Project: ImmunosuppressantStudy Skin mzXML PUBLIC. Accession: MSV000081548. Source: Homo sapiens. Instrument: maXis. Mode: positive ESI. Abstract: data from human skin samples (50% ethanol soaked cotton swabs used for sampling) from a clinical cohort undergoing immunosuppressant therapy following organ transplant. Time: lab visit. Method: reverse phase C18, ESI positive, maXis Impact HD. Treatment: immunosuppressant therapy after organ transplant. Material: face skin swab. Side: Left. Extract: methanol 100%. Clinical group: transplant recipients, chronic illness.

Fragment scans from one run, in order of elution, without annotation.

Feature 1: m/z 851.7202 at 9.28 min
m/z;INTENSITY %
89.062;31
119.054;23
133.086;100
144.075;36
147.045;16
149.045;35
163.078;28
166.090;14
175.099;18
177.111;72
178.116;19
188.101;19
191.068;14
205.127;18
207.106;27
210.116;24
221.138;35
225.045;16
239.095;21
249.147;14
281.052;15
283.173;31
284.171;19
299.059;24
355.068;21
371.235;15
419.224;20
569.336;17
570.324;14
613.341;15
701.386;16
805.582;16
833.462;14
849.303;82
849.811;67

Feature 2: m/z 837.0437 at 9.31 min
m/z;INTENSITY %
89.059;20
119.050;14
123.081;14
133.085;100
134.092;21
144.077;38
145.067;13
147.047;14
167.053;12
177.112;80
188.105;12
191.074;15
195.141;16
208.104;15
221.137;52
225.043;22
254.143;13
265.165;18
267.167;13
283.175;37
289.179;15
299.064;13
305.207;12
309.188;28
309.276;15
317.168;14
327.197;28
375.200;22
417.232;14
435.215;17
525.282;17
833.476;14
833.608;15
834.616;25
835.306;16
835.510;14

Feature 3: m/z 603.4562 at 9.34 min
m/z;INTENSITY %
98.105;9
164.070;7
165.087;8
171.121;8
180.109;8
195.964;8
196.870;10
219.138;7
255.223;12
259.170;8
277.141;8
283.259;9
284.269;7
305.172;15
313.268;10
317.169;10
319.188;83
320.194;20
331.952;9
339.296;8
345.039;9
345.204;13
346.236;9
347.218;100
348.219;27
411.383;8
445.360;9
471.366;8
515.394;7
533.415;29
534.416;16
543.480;9
581.370;9
600.428;7
601.443;27
603.454;66

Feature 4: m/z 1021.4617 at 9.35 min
m/z;INTENSITY %
87.045;10
89.061;42
115.075;14
119.052;67
133.086;93
145.067;16
147.048;65
148.051;10
149.045;10
159.101;21
163.078;70
164.082;10
165.058;9
167.056;24
177.113;40
189.093;24
191.074;12
205.124;8
207.104;100
208.105;8
221.083;9
221.138;15
225.045;13
231.136;9
233.120;20
239.095;29
251.130;51
252.136;11
295.156;14
299.061;20
339.178;7
355.071;16
383.207;7
425.254;12
429.089;9
1019.399;8

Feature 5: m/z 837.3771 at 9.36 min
m/z;INTENSITY %
89.060;34
119.053;21
133.086;99
144.077;22
145.067;19
166.090;57
167.054;28
173.155;22
177.111;100
188.102;33
189.094;23
207.104;44
221.137;72
223.061;29
225.042;33
227.206;19
239.095;49
239.149;28
251.128;30
265.165;19
277.181;20
283.174;85
327.203;26
355.065;23
391.192;27
481.255;33
525.284;21
569.318;22
595.327;19
613.330;25
833.609;40
834.613;19
834.811;19
835.584;24
835.630;39

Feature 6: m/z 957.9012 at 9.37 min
m/z;INTENSITY %
89.061;33
119.052;94
120.054;22
133.086;97
145.069;24
147.047;70
159.100;17
163.077;100
165.059;13
167.056;34
177.113;42
189.094;35
195.051;15
207.103;93
208.107;26
221.137;19
225.042;12
233.174;22
239.096;29
251.131;34
252.131;14
281.049;12
299.063;16
339.200;17
359.024;13
373.082;14
425.259;13
954.651;21
955.686;28
955.749;19

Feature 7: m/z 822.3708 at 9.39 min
m/z;INTENSITY %
89.059;28
133.085;65
137.095;12
144.078;27
145.069;16
149.046;16
166.091;11
167.060;12
177.112;100
187.120;11
221.135;36
225.042;16
232.129;15
233.121;12
233.145;12
239.096;21
265.162;12
283.175;49
284.182;12
287.136;11
299.062;12
309.191;13
310.285;12
327.203;14
419.220;14
481.258;17
507.272;11
525.286;18
567.304;12
569.325;12
571.322;12
701.385;18
745.417;15
818.317;12
819.652;14
820.553;19

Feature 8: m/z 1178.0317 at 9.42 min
m/z;INTENSITY %
89.061;27
115.076;11
119.052;40
133.086;100
134.089;10
145.067;15
147.047;30
159.101;38
163.079;54
167.056;12
175.096;12
177.112;47
187.113;11
189.094;31
191.075;11
203.125;13
207.105;85
208.108;12
221.140;13
225.044;13
233.121;19
239.095;29
251.131;46
265.163;9
277.145;10
295.154;12
296.160;15
299.061;16
300.065;11
355.072;11
357.063;10
383.209;13
601.362;12
1175.564;12
1176.055;10
1178.032;37

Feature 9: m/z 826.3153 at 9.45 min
m/z;INTENSITY %
89.059;19
121.035;8
124.087;8
133.085;25
177.111;30
205.120;11
210.116;9
221.143;11
241.090;13
251.140;8
265.161;11
283.179;27
299.063;13
334.683;12
371.227;8
427.242;8
501.280;8
569.337;10
613.346;9
818.739;12
823.350;30
823.688;54
823.804;8
824.024;70
824.224;8
824.265;10
824.359;100
824.610;8
824.682;43

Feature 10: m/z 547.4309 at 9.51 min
m/z;INTENSITY %
263.161;100
264.165;17
547.431;22

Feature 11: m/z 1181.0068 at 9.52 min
m/z;INTENSITY %
87.045;9
89.061;29
115.074;17
119.053;24
131.072;7
133.086;59
145.066;25
147.046;24
159.101;17
163.077;32
167.057;13
175.097;9
177.112;34
187.115;7
188.104;7
189.094;13
191.072;8
203.129;10
205.126;7
207.105;36
208.103;7
221.139;13
225.045;7
233.121;10
239.095;14
251.128;25
275.166;6
295.153;7
299.060;14
355.068;7
1177.029;11
1177.529;27
1178.032;28
1178.532;27
1179.027;24
1181.007;100

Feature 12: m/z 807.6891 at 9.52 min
m/z;INTENSITY %
89.059;29
119.052;29
131.069;20
133.086;55
134.087;25
144.080;18
145.066;22
163.079;36
166.091;22
167.056;25
175.099;20
177.111;100
188.102;31
207.105;28
221.136;26
223.062;20
223.146;18
225.040;15
239.094;29
251.127;16
254.141;16
255.237;20
283.176;52
284.178;14
303.146;15
327.196;18
355.069;17
357.069;16
359.031;14
375.193;17
391.193;17
525.287;18
790.446;21

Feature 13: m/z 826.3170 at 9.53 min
m/z;INTENSITY %
109.099;10
117.091;7
131.069;10
131.105;8
133.084;23
147.046;9
150.048;8
177.113;7
191.102;8
207.102;10
221.141;7
225.042;9
226.040;9
251.138;7
255.233;8
283.174;8
283.261;7
326.974;7
355.071;8
379.207;8
417.024;7
523.266;7
541.312;7
545.332;8
569.352;7
823.350;20
823.575;9
823.687;54
824.017;100
824.351;40
824.571;7
824.687;46

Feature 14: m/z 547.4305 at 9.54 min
m/z;INTENSITY %
263.160;100
264.164;12
547.434;14

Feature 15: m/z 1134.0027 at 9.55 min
m/z;INTENSITY %
89.060;38
115.075;14
119.052;39
131.070;12
133.085;100
134.089;16
145.068;11
147.047;35
148.048;7
159.101;37
163.078;56
164.083;7
167.055;13
175.098;13
177.112;50
187.112;8
189.092;29
191.073;11
207.103;66
208.107;7
221.139;14
225.042;15
233.119;25
239.096;17
251.128;45
252.134;9
277.144;9
295.155;15
299.062;14
339.184;8
355.068;12
356.070;8
601.356;8
1131.012;8
1131.529;11
1133.999;33

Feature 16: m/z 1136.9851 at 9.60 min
m/z;INTENSITY %
87.046;5
89.061;19
115.076;7
119.053;16
120.054;7
133.086;37
144.078;4
145.067;11
147.048;24
159.101;14
163.078;25
167.055;6
175.096;7
177.111;25
188.103;6
189.094;10
191.073;5
207.104;23
221.140;6
225.042;5
233.121;5
239.092;6
251.131;18
252.131;6
295.158;8
299.062;5
300.065;5
355.069;9
557.329;4
1133.006;7
1133.503;11
1134.009;20
1134.502;16
1135.004;20
1135.483;59
1136.986;100

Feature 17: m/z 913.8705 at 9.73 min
m/z;INTENSITY %
89.059;29
115.076;12
119.052;70
133.086;100
134.090;11
145.068;17
147.047;59
149.043;11
163.078;69
165.058;17
167.054;25
177.111;35
189.094;31
207.103;84
208.108;16
226.040;12
239.092;35
240.095;14
251.128;41
293.170;12
295.154;12
299.060;18
355.070;12
425.253;15
911.656;20

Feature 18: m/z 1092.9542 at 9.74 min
m/z;INTENSITY %
89.061;16
115.075;5
119.052;19
121.032;4
133.086;38
145.066;8
147.047;26
148.046;3
149.044;5
159.101;10
163.078;19
164.078;3
166.088;4
167.054;5
177.110;21
188.100;5
189.094;10
207.104;26
208.105;6
225.042;5
231.140;5
233.119;9
234.118;3
239.093;6
251.130;13
275.168;3
295.157;8
299.060;5
339.184;4
355.068;4
1088.969;7
1089.472;5
1089.975;14
1090.474;10
1090.974;10
1092.953;100

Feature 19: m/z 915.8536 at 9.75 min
m/z;INTENSITY %
89.061;9
119.053;23
120.052;5
133.086;18
134.089;4
145.068;7
147.047;17
163.079;13
164.079;3
167.056;9
177.111;9
189.096;3
207.104;21
208.108;4
225.045;4
227.043;3
239.095;6
240.095;4
249.148;4
251.129;9
299.064;5
403.244;4
631.419;4
912.666;3
913.666;9
915.852;100

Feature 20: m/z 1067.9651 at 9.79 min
m/z;INTENSITY %
89.061;32
115.075;25
119.052;61
133.086;100
134.090;10
145.068;21
147.048;99
148.050;14
159.103;27
163.079;71
167.055;19
175.095;13
177.112;49
187.113;10
189.096;34
207.104;95
208.107;17
221.083;9
221.137;26
225.042;18
231.141;9
233.119;34
239.095;35
251.130;65
253.126;9
275.164;10
277.146;13
295.097;10
295.157;14
299.062;29
339.180;10
355.070;17
429.088;16
471.259;10
557.332;10
1067.967;33

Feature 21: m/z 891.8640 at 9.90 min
m/z;INTENSITY %
89.061;53
119.053;81
130.046;15
133.087;80
145.067;26
147.049;76
148.047;19
163.078;100
164.078;26
165.058;23
167.057;23
177.111;40
205.127;19
207.103;69
221.142;20
239.092;44
251.131;53
252.132;27
299.058;18
300.060;17
301.059;17
701.383;16
888.665;33
889.656;23

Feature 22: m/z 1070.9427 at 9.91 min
m/z;INTENSITY %
89.060;8
115.075;4
119.053;10
133.086;20
144.077;2
145.068;6
147.047;13
149.043;3
159.101;3
163.078;10
165.059;2
167.055;5
177.112;9
189.093;6
207.103;15
208.108;3
221.137;2
225.043;4
233.119;4
239.094;6
251.129;9
295.157;2
299.061;4
355.072;2
1067.462;5
1067.963;8
1068.466;10
1068.966;6
1069.442;56
1070.942;100

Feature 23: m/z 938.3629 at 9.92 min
m/z;INTENSITY %
89.059;4
119.052;10
133.086;12
134.092;4
147.046;11
149.044;3
163.077;8
164.077;3
167.054;6
177.112;5
189.092;4
207.102;11
225.039;3
239.094;5
251.132;6
265.168;4
283.261;6
295.149;3
531.357;3
935.641;5
935.683;5
936.646;5
938.363;100

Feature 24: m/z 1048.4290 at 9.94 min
m/z;INTENSITY %
89.061;6
115.076;2
119.052;11
131.071;2
133.086;17
134.087;2
145.068;3
147.047;15
163.077;6
167.056;4
175.098;2
177.111;7
178.115;3
188.107;2
189.095;6
193.071;2
207.104;14
221.139;3
225.043;3
231.140;2
233.121;3
239.092;7
240.092;2
251.130;10
255.230;3
299.060;2
341.184;2
513.308;3
1044.772;2
1045.963;5
1046.455;2
1046.697;6
1048.430;100

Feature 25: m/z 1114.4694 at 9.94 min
m/z;INTENSITY %
87.046;3
89.061;11
115.074;5
117.074;3
119.051;7
121.034;3
133.085;20
134.091;3
144.079;4
145.067;4
147.047;17
148.051;3
159.105;5
163.078;9
165.056;3
167.053;3
177.114;8
189.096;7
191.095;4
207.104;19
208.107;3
221.138;4
225.042;3
227.040;4
239.095;5
251.130;7
295.160;7
299.054;4
339.184;5
355.070;3
1070.954;4
1071.418;3
1111.488;14
1111.989;5
1112.493;10
1114.466;100
